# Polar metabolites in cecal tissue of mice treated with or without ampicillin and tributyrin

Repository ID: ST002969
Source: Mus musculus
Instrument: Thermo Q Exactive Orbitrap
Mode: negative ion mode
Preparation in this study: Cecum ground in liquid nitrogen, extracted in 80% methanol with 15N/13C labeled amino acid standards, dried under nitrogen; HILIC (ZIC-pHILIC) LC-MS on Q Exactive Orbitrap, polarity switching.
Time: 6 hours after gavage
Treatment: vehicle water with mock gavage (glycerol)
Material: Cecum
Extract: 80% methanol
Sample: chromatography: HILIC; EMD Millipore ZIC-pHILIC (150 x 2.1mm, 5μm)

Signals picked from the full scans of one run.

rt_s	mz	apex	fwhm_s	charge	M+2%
364	114.056	7.7e4	383	-	-
364	316.117	7.7e4	22	-	-
364	92.059	7.0e4	22	-	-
364	216.070	6.0e4	28	-	-
364	126.936	4.4e4	17	-	-
364	271.119	3.6e4	13	-	-
366	121.052	3.6e5	24	-	-
366	134.036	3.4e5	13	-	-
366	118.041	3.1e5	7	-	-
366	133.052	3.0e5	11	-	-
366	131.036	2.7e5	11	-	-
366	148.052	2.6e5	13	-	-
366	136.052	2.5e5	21	-	-
366	123.056	2.4e5	13	-	-
366	147.068	2.3e5	24	-	-
366	186.078	1.8e5	11	-	-
366	108.020	1.7e5	11	-	-
366	108.057	1.5e5	11	-	-
366	146.072	1.3e5	7	-	-
366	60.977	1.3e5	20	-	-
366	175.062	1.3e5	7	-	-
366	114.020	1.3e5	59	-	-
366	144.057	1.1e5	26	-	-
366	198.078	1.1e5	7	-	-
366	97.005	9.0e4	7	-	-
366	161.083	7.2e4	15	-	-
366	120.020	6.9e4	7	-	-
366	162.078	6.9e4	9	-	-
366	213.089	6.6e4	24	-	-
366	164.047	6.6e4	36	-	-
366	119.062	6.5e4	9	-	-
366	119.025	6.3e4	9	-	-
366	139.051	5.9e4	15	-	-
366	160.052	5.6e4	11	-	-
366	202.073	5.5e4	9	-	-
366	150.031	5.4e4	41	-	-
366	87.019	4.1e4	13	-	-
366	168.999	3.6e4	17	-	-
368	135.045	3.2e5	22	-	-
368	116.929	1.8e5	171	-	-
